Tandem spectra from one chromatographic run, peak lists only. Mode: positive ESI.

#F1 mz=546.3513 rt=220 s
m/z: 141.109 | I: 4.09
m/z: 169.104 | I: 19.93
m/z: 211.152 | I: 7.26
m/z: 233.088 | I: 14.31
m/z: 265.165 | I: 4.71
m/z: 268.177 | I: 9.93
m/z: 282.193 | I: 8.83
m/z: 337.119 | I: 100.00
m/z: 338.122 | I: 17.14
m/z: 433.262 | I: 7.28
m/z: 546.354 | I: 4.22

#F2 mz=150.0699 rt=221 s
m/z: 77.043 | I: 22.72
m/z: 95.054 | I: 28.39
m/z: 105.040 | I: 100.00
m/z: 106.043 | I: 8.40

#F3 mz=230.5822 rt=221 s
m/z: 77.043 | I: 7.21
m/z: 95.054 | I: 11.22
m/z: 105.039 | I: 100.00
m/z: 106.042 | I: 10.61
m/z: 149.067 | I: 48.75
m/z: 150.070 | I: 7.87
m/z: 160.999 | I: 17.16
m/z: 163.036 | I: 6.45
m/z: 179.010 | I: 36.21
m/z: 197.021 | I: 62.60
m/z: 198.025 | I: 5.28
m/z: 215.032 | I: 82.13
m/z: 216.035 | I: 7.26

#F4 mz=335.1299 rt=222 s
m/z: 105.039 | I: 86.28
m/z: 145.024 | I: 9.63
m/z: 149.067 | I: 19.19
m/z: 160.998 | I: 10.55
m/z: 163.035 | I: 21.41
m/z: 179.010 | I: 23.35
m/z: 181.046 | I: 14.20
m/z: 197.021 | I: 39.33
m/z: 207.063 | I: 16.09
m/z: 215.032 | I: 54.15
m/z: 225.074 | I: 9.84
m/z: 230.081 | I: 100.00
m/z: 267.066 | I: 35.47
m/z: 285.077 | I: 49.10

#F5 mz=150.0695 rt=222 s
m/z: 77.043 | I: 22.44
m/z: 95.054 | I: 28.05
m/z: 105.040 | I: 100.00
m/z: 106.044 | I: 7.16

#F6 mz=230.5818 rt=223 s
m/z: 77.043 | I: 10.35
m/z: 95.054 | I: 12.29
m/z: 105.039 | I: 100.00
m/z: 106.042 | I: 9.17
m/z: 149.066 | I: 47.44
m/z: 150.070 | I: 7.16
m/z: 160.998 | I: 14.81
m/z: 163.034 | I: 5.22
m/z: 179.009 | I: 36.74
m/z: 197.020 | I: 61.57
m/z: 198.025 | I: 4.64
m/z: 215.032 | I: 81.88
m/z: 216.035 | I: 7.16

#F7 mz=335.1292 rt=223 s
m/z: 105.039 | I: 96.78
m/z: 145.023 | I: 9.66
m/z: 149.066 | I: 22.33
m/z: 160.998 | I: 11.24
m/z: 163.035 | I: 24.71
m/z: 179.010 | I: 24.95
m/z: 181.046 | I: 15.82
m/z: 197.021 | I: 42.16
m/z: 207.063 | I: 15.32
m/z: 215.032 | I: 62.70
m/z: 225.074 | I: 10.36
m/z: 230.080 | I: 100.00
m/z: 267.066 | I: 39.11
m/z: 285.077 | I: 53.03

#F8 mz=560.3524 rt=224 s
m/z: 86.101 | I: 11.53
m/z: 173.135 | I: 41.65
m/z: 174.139 | I: 4.33
m/z: 183.120 | I: 4.01
m/z: 201.132 | I: 100.00
m/z: 202.134 | I: 10.26
m/z: 229.127 | I: 32.64
m/z: 245.196 | I: 9.47
m/z: 298.152 | I: 34.77
m/z: 299.155 | I: 5.10
m/z: 316.163 | I: 20.80
m/z: 332.232 | I: 4.01
m/z: 411.241 | I: 6.95

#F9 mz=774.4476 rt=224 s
m/z: 115.090 | I: 1.19
m/z: 120.086 | I: 5.01
m/z: 243.144 | I: 1.85
m/z: 262.165 | I: 0.98
m/z: 287.162 | I: 6.95
m/z: 288.164 | I: 1.58
m/z: 400.236 | I: 2.31
m/z: 416.208 | I: 1.19
m/z: 497.272 | I: 1.27
m/z: 514.296 | I: 1.92
m/z: 615.348 | I: 0.98
m/z: 661.357 | I: 5.27
m/z: 662.361 | I: 2.07
m/z: 774.447 | I: 100.00

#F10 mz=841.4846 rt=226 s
m/z: 86.100 | I: 90.48
m/z: 129.107 | I: 33.96
m/z: 201.132 | I: 52.44
m/z: 229.127 | I: 98.24
m/z: 243.143 | I: 38.48
m/z: 245.195 | I: 100.00
m/z: 358.175 | I: 86.87
m/z: 471.264 | I: 39.72
m/z: 598.319 | I: 50.44
m/z: 598.823 | I: 36.30
m/z: 719.390 | I: 75.83
m/z: 719.892 | I: 60.89
m/z: 775.933 | I: 34.20
m/z: 841.484 | I: 77.00

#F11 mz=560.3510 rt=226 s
m/z: 86.101 | I: 13.05
m/z: 173.135 | I: 40.97
m/z: 174.140 | I: 4.08
m/z: 183.121 | I: 5.03
m/z: 201.131 | I: 100.00
m/z: 202.134 | I: 8.94
m/z: 229.127 | I: 35.40
m/z: 230.130 | I: 4.28
m/z: 245.196 | I: 11.37
m/z: 298.152 | I: 45.68
m/z: 299.154 | I: 6.27
m/z: 316.163 | I: 21.53
m/z: 337.117 | I: 7.46
m/z: 411.238 | I: 6.98

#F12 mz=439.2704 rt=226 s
m/z: 89.065 | I: 14.39
m/z: 105.039 | I: 6.46
m/z: 133.091 | I: 14.77
m/z: 149.067 | I: 10.21
m/z: 229.082 | I: 10.99
m/z: 231.107 | I: 10.91
m/z: 233.087 | I: 100.00
m/z: 233.123 | I: 11.32
m/z: 239.011 | I: 5.53
m/z: 247.095 | I: 16.52
m/z: 267.140 | I: 5.38
m/z: 283.034 | I: 6.14
m/z: 437.271 | I: 10.68
m/z: 439.273 | I: 7.86

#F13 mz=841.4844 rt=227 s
m/z: 86.101 | I: 97.90
m/z: 201.131 | I: 64.84
m/z: 215.148 | I: 31.42
m/z: 229.127 | I: 93.36
m/z: 243.143 | I: 35.38
m/z: 245.195 | I: 100.00
m/z: 358.174 | I: 85.84
m/z: 471.262 | I: 39.99
m/z: 598.321 | I: 51.95
m/z: 598.825 | I: 35.11
m/z: 719.387 | I: 57.62
m/z: 719.894 | I: 47.07
m/z: 775.938 | I: 30.30
m/z: 841.485 | I: 61.38

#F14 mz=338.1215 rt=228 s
m/z: 105.038 | I: 66.25
m/z: 149.069 | I: 30.38
m/z: 178.132 | I: 33.13
m/z: 179.007 | I: 46.07
m/z: 197.018 | I: 43.70
m/z: 215.031 | I: 100.00
m/z: 221.086 | I: 32.15
m/z: 233.079 | I: 18.82
m/z: 267.068 | I: 32.35
m/z: 285.078 | I: 35.87
m/z: 321.234 | I: 27.45
m/z: 335.199 | I: 29.00
m/z: 336.197 | I: 53.11
m/z: 338.121 | I: 79.39

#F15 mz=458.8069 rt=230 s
m/z: 89.064 | I: 17.04
m/z: 133.091 | I: 10.14
m/z: 149.066 | I: 14.14
m/z: 151.047 | I: 7.17
m/z: 177.121 | I: 9.62
m/z: 184.175 | I: 12.84
m/z: 232.082 | I: 10.59
m/z: 233.087 | I: 100.00
m/z: 234.092 | I: 16.20
m/z: 249.129 | I: 10.33
m/z: 249.155 | I: 37.77
m/z: 251.171 | I: 39.18
m/z: 285.078 | I: 12.14
m/z: 301.147 | I: 7.42

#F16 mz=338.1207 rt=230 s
m/z: 105.038 | I: 47.16
m/z: 105.073 | I: 15.34
m/z: 111.084 | I: 19.07
m/z: 137.066 | I: 23.02
m/z: 178.130 | I: 31.71
m/z: 179.010 | I: 32.73
m/z: 197.021 | I: 65.45
m/z: 198.194 | I: 16.02
m/z: 215.032 | I: 100.00
m/z: 221.088 | I: 18.39
m/z: 267.066 | I: 35.33
m/z: 285.075 | I: 49.54
m/z: 336.199 | I: 43.56
m/z: 338.122 | I: 46.60

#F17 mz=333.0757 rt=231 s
m/z: 105.038 | I: 25.51
m/z: 149.066 | I: 100.00
m/z: 150.069 | I: 11.42
m/z: 197.020 | I: 4.43
m/z: 215.032 | I: 6.46
m/z: 333.076 | I: 5.73

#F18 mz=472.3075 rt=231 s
m/z: 58.048 | I: 11.94
m/z: 73.033 | I: 12.22
m/z: 89.064 | I: 72.90
m/z: 102.073 | I: 21.98
m/z: 120.084 | I: 10.72
m/z: 124.087 | I: 16.59
m/z: 133.091 | I: 100.00
m/z: 149.066 | I: 23.14
m/z: 177.119 | I: 17.96
m/z: 233.088 | I: 31.32
m/z: 261.120 | I: 13.59
m/z: 265.150 | I: 22.12
m/z: 267.066 | I: 11.88
m/z: 285.073 | I: 15.97

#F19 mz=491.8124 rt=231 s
m/z: 89.064 | I: 63.46
m/z: 124.085 | I: 16.23
m/z: 133.092 | I: 100.00
m/z: 144.083 | I: 13.46
m/z: 146.100 | I: 16.16
m/z: 149.066 | I: 20.38
m/z: 166.098 | I: 19.15
m/z: 177.119 | I: 67.18
m/z: 181.057 | I: 14.00
m/z: 215.029 | I: 13.61
m/z: 233.085 | I: 13.85
m/z: 267.066 | I: 13.53
m/z: 277.109 | I: 15.39
m/z: 285.077 | I: 14.16

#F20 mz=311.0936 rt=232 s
m/z: 92.054 | I: 22.02
m/z: 108.049 | I: 38.57
m/z: 141.059 | I: 4.10
m/z: 154.067 | I: 9.80
m/z: 155.075 | I: 8.81
m/z: 156.018 | I: 39.11
m/z: 156.083 | I: 100.00
m/z: 157.086 | I: 6.43
m/z: 173.065 | I: 7.59
m/z: 218.032 | I: 7.15
m/z: 230.088 | I: 4.52
m/z: 245.113 | I: 10.55
m/z: 311.094 | I: 16.17

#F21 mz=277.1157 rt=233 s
m/z: 103.058 | I: 5.66
m/z: 105.038 | I: 5.89
m/z: 105.076 | I: 6.82
m/z: 107.053 | I: 5.59
m/z: 119.077 | I: 5.29
m/z: 120.086 | I: 8.03
m/z: 191.065 | I: 4.84
m/z: 211.083 | I: 14.62
m/z: 214.165 | I: 4.80
m/z: 215.030 | I: 5.40
m/z: 232.179 | I: 25.07
m/z: 233.183 | I: 5.40
m/z: 237.097 | I: 7.01
m/z: 277.116 | I: 100.00

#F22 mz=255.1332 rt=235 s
m/z: 95.090 | I: 7.76
m/z: 105.038 | I: 76.61
m/z: 109.105 | I: 8.17
m/z: 121.033 | I: 21.22
m/z: 123.085 | I: 5.53
m/z: 137.102 | I: 5.85
m/z: 149.066 | I: 100.00
m/z: 150.067 | I: 5.73
m/z: 151.083 | I: 5.29
m/z: 154.130 | I: 8.70
m/z: 155.112 | I: 12.52
m/z: 179.077 | I: 5.29
m/z: 197.021 | I: 5.98
m/z: 215.035 | I: 5.36

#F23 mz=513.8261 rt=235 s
m/z: 89.064 | I: 66.02
m/z: 102.072 | I: 20.39
m/z: 124.088 | I: 19.64
m/z: 131.072 | I: 13.27
m/z: 133.093 | I: 100.00
m/z: 144.082 | I: 12.84
m/z: 166.099 | I: 14.44
m/z: 177.118 | I: 53.91
m/z: 215.030 | I: 14.33
m/z: 221.148 | I: 21.13
m/z: 233.088 | I: 14.22
m/z: 240.121 | I: 12.74
m/z: 303.127 | I: 16.03
m/z: 305.150 | I: 14.22

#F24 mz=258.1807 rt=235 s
m/z: 85.033 | I: 20.89
m/z: 86.064 | I: 21.36
m/z: 93.074 | I: 9.77
m/z: 95.090 | I: 52.98
m/z: 99.085 | I: 17.27
m/z: 105.037 | I: 10.30
m/z: 109.107 | I: 28.39
m/z: 119.091 | I: 12.43
m/z: 127.117 | I: 14.38
m/z: 137.102 | I: 35.62
m/z: 154.128 | I: 13.43
m/z: 155.113 | I: 100.00
m/z: 156.117 | I: 11.00
m/z: 222.156 | I: 9.41

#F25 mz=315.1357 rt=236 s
m/z: 105.038 | I: 34.35
m/z: 107.054 | I: 37.35
m/z: 133.070 | I: 7.90
m/z: 149.066 | I: 100.00
m/z: 150.069 | I: 8.63

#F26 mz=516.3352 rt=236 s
m/z: 73.033 | I: 14.12
m/z: 87.049 | I: 16.24
m/z: 89.064 | I: 99.41
m/z: 102.072 | I: 28.12
m/z: 124.087 | I: 24.08
m/z: 131.077 | I: 9.84
m/z: 133.092 | I: 100.00
m/z: 134.096 | I: 9.71
m/z: 177.121 | I: 22.88
m/z: 221.148 | I: 10.80
m/z: 233.089 | I: 16.36
m/z: 305.151 | I: 24.16
m/z: 318.185 | I: 30.93
m/z: 319.182 | I: 9.65

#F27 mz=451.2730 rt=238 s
m/z: 70.070 | I: 8.76
m/z: 124.081 | I: 16.43
m/z: 150.098 | I: 6.59
m/z: 165.110 | I: 11.62
m/z: 195.121 | I: 83.40
m/z: 196.126 | I: 6.61
m/z: 223.117 | I: 7.82
m/z: 229.164 | I: 100.00
m/z: 230.168 | I: 12.00
m/z: 241.086 | I: 7.36
m/z: 256.200 | I: 5.88
m/z: 259.096 | I: 18.26
m/z: 277.107 | I: 24.23
m/z: 451.279 | I: 12.99

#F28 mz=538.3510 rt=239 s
m/z: 73.032 | I: 19.31
m/z: 80.058 | I: 13.59
m/z: 86.102 | I: 11.81
m/z: 87.048 | I: 19.60
m/z: 89.064 | I: 100.00
m/z: 102.072 | I: 29.30
m/z: 124.086 | I: 24.28
m/z: 133.092 | I: 89.31
m/z: 177.119 | I: 30.30
m/z: 251.172 | I: 11.28
m/z: 261.111 | I: 16.06
m/z: 267.169 | I: 10.69
m/z: 285.076 | I: 9.92
m/z: 337.118 | I: 22.27

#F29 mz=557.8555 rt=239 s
m/z: 89.064 | I: 65.60
m/z: 124.086 | I: 18.65
m/z: 133.091 | I: 100.00
m/z: 144.084 | I: 31.94
m/z: 155.107 | I: 12.90
m/z: 166.096 | I: 12.14
m/z: 177.119 | I: 69.63
m/z: 188.110 | I: 11.04
m/z: 198.195 | I: 10.48
m/z: 221.146 | I: 21.22
m/z: 259.095 | I: 17.94
m/z: 277.108 | I: 21.67
m/z: 337.117 | I: 14.77
m/z: 349.215 | I: 10.18

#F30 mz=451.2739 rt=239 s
m/z: 70.070 | I: 13.38
m/z: 149.069 | I: 11.30
m/z: 195.121 | I: 95.85
m/z: 196.121 | I: 13.76
m/z: 204.055 | I: 13.88
m/z: 229.164 | I: 100.00
m/z: 233.083 | I: 11.24
m/z: 247.096 | I: 30.08
m/z: 249.157 | I: 11.24
m/z: 256.200 | I: 14.32
m/z: 259.095 | I: 40.14
m/z: 277.107 | I: 50.20
m/z: 449.231 | I: 16.33
m/z: 449.269 | I: 18.65

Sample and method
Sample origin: Homo sapiens
MS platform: maXis
Preparation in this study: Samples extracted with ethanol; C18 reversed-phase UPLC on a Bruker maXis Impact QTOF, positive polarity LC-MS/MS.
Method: C18 RP-UPLC maXis Impact positive mode
Material: oral cavity swab
Clinical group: healthy late preterm infant
Keywords: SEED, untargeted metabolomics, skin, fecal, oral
